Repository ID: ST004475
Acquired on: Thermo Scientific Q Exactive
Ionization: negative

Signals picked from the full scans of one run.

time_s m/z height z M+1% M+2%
115 375.203 1.6e5 - - -
115 269.140 1.5e5 - - -
115 333.092 1.5e5 - - -
115 381.192 1.5e5 - - -
115 227.202 1.4e5 - - -
115 405.213 1.4e5 - - -
115 455.205 1.4e5 - - -
115 391.198 1.3e5 - - -
115 367.244 1.3e5 - - -
115 402.359 1.3e5 - - -
115 457.221 1.3e5 - - -
115 868.606 1.3e5 1 48 -
115 442.144 1.3e5 - - -
115 373.187 1.2e5 - - -
115 295.264 1.2e5 - - -
115 389.218 1.2e5 - - -
115 469.221 1.2e5 - - -
115 279.233 1.2e5 - - -
115 427.174 1.2e5 - - -
115 301.166 1.2e5 - - -
115 303.145 1.1e5 - - -
115 227.165 1.1e5 - - -
115 191.020 1.1e5 - - -
115 473.216 1.1e5 - - -
115 97.066 1.1e5 - - -
115 236.096 1.1e5 - - -
115 188.035 1.1e5 - - -
115 225.008 1.0e5 - - -
115 104.021 1.0e5 - - -
115 299.150 1.0e5 - - -
115 172.040 9.5e4 - - -
115 269.249 8.4e4 - - -
115 864.575 8.3e4 - - -
115 241.217 8.0e4 - - -
115 345.192 8.0e4 - - -
115 129.092 7.9e4 - - -
115 239.129 7.7e4 - - -
115 275.150 7.6e4 - - -
115 137.072 7.6e4 - - -
115 361.187 7.1e4 - - -
115 433.244 7.1e4 - - -
115 245.139 7.0e4 - - -
115 387.203 6.8e4 - - -
115 840.532 6.7e4 - - -
115 866.591 6.4e4 - - -
115 253.217 6.3e4 - - -
115 213.186 6.2e4 - - -
115 343.176 6.0e4 - - -
115 139.077 5.3e4 - - -
115 153.092 5.2e4 - - -
116 273.134 3.2e5 - - -
116 213.150 3.1e5 - - -
116 602.346 3.1e5 - - -
116 95.025 3.1e5 - - -
116 356.104 3.0e5 - - -
116 480.309 2.8e5 - - -
116 317.161 2.5e5 - - -
116 129.019 2.4e5 - - -
116 319.176 2.4e5 - - -
116 331.176 2.2e5 - - -
116 885.549 2.0e5 1 59 -
116 578.302 2.0e5 - - -
116 339.145 1.8e5 - - -
116 578.346 1.8e5 - - -
116 163.077 1.7e5 - - -
116 599.320 1.7e5 - - -
116 333.156 1.7e5 - - -
116 229.108 1.7e5 - - -
116 315.145 1.5e5 - - -
116 351.166 1.5e5 - - -
116 452.278 1.4e5 - - -
116 347.171 1.4e5 - - -
116 243.124 1.4e5 - - -
116 184.098 1.4e5 - - -
116 333.192 1.3e5 - - -
116 192.049 1.3e5 - - -
116 307.140 1.2e5 - - -
116 145.087 1.2e5 - - -
116 229.145 1.1e5 - - -
116 201.113 1.1e5 - - -
116 257.140 1.1e5 - - -
116 335.171 1.1e5 - - -
116 287.150 1.0e5 - - -
116 271.119 1.0e5 - - -
116 147.066 1.0e5 - - -
116 289.129 9.8e4 - - -
116 423.224 9.6e4 - - -
116 173.118 9.6e4 - - -
116 810.528 9.5e4 - - -
116 133.992 9.1e4 - - -
116 217.108 8.7e4 - - -
116 227.129 8.1e4 - - -
116 257.103 7.4e4 - - -
116 291.145 7.3e4 - - -
116 285.134 6.9e4 - - -
116 164.035 6.7e4 - - -
116 393.213 6.1e4 - - -
116 556.317 6.1e4 - - -
116 149.061 6.0e4 - - -
116 345.156 5.8e4 - - -
116 173.004 5.7e4 - - -
116 766.539 5.7e4 - - -
116 199.061 5.1e4 - - -
116 185.155 4.7e4 - - -
116 321.156 4.3e4 - - -
116 215.092 3.2e5 - - -
116 187.098 3.1e5 - - -
116 305.161 2.2e5 - - -
116 98.967 2.1e5 - - -
116 277.129 1.5e5 - - -
116 792.531 1.3e5 1 57 -
116 172.098 1.1e5 - - -
116 187.061 1.0e5 - - -
116 201.077 8.8e4 - - -
116 844.563 7.8e4 - - -
116 264.008 6.9e4 - - -
116 231.087 6.2e4 - - -
116 245.103 5.6e4 - - -
116 136.991 5.2e4 - - -
116 213.113 4.0e4 - - -
117 166.835 2.0e5 - - -
117 171.832 1.4e5 - - -
117 141.071 6.0e4 - - -
117 120.987 4.4e4 - - -
118 169.834 3.1e5 - - -
118 192.067 1.9e5 - - -
118 164.838 1.5e5 - - -
118 140.963 1.5e5 - - -
118 168.832 9.1e4 - - -
118 259.816 5.1e4 - - -
118 123.045 2.9e4 - - -
118 142.925 2.9e4 - - -
118 219.845 2.7e4 - - -
118 166.835 1.8e5 - - -
118 122.037 1.2e5 - - -
118 193.815 8.0e4 - - -
118 185.072 6.6e4 - - -
118 166.027 6.2e4 - - -
118 160.843 4.0e4 - - -
120 153.869 1.8e5 - - -
120 141.070 1.4e5 - - -
120 174.861 3.6e4 - - -
120 121.944 2.9e4 - - -
120 182.861 2.6e4 - - -
120 178.859 4.8e4 - - -
120 238.913 3.0e4 - - -
120 215.010 2.6e4 - - -
121 155.866 1.1e5 - - -
121 180.859 6.7e4 - - -
121 200.951 3.9e4 - - -
121 235.974 3.1e4 - - -
121 223.020 6.2e4 - - -
121 177.860 4.6e4 - - -
121 202.026 4.3e4 - - -
121 198.808 4.1e4 - - -
121 234.931 3.8e4 - - -
121 161.842 3.4e4 - - -
122 136.863 1.8e5 - - -
122 141.071 1.3e5 - - -
122 199.954 6.4e4 - - -
122 146.966 4.0e4 - - -
122 227.023 3.4e4 - - -
123 197.958 1.6e5 - - -
123 254.939 1.0e5 - - -
123 196.811 3.0e4 - - -
123 150.887 5.1e4 - - -
123 132.946 4.9e4 - - -
123 152.884 4.9e4 - - -
123 234.976 4.9e4 - - -
123 203.023 4.5e4 - - -
123 459.327 3.2e4 - - -
123 268.801 2.9e4 - - -
124 201.025 3.2e5 - - -
124 159.905 8.7e4 - - -
124 209.949 8.1e4 - - -
124 119.017 8.0e4 - - -
124 179.038 6.9e4 - - -
124 267.054 5.4e4 - - -
124 131.890 3.2e4 - - -
124 216.965 2.6e4 - - -
124 252.941 2.5e5 - - -
124 126.905 9.0e4 - - -
124 194.906 5.0e4 - - -
124 218.006 4.5e4 - - -
124 156.866 3.6e4 - - -
124 202.958 2.7e4 - - -
125 125.899 1.4e5 - - -
125 158.909 4.9e4 - - -
125 175.965 3.8e4 - - -
126 125.900 2.0e5 - - -
126 173.968 1.3e5 - - -
126 127.897 7.2e4 - - -
126 251.945 6.5e4 - - -
126 276.978 3.3e4 - - -
126 154.934 2.6e4 - - -
127 199.964 3.5e4 - - -
128 99.009 8.8e4 - - -
128 200.961 7.5e4 1 19 -
128 156.998 2.9e4 - - -
128 165.078 2.7e4 - - -
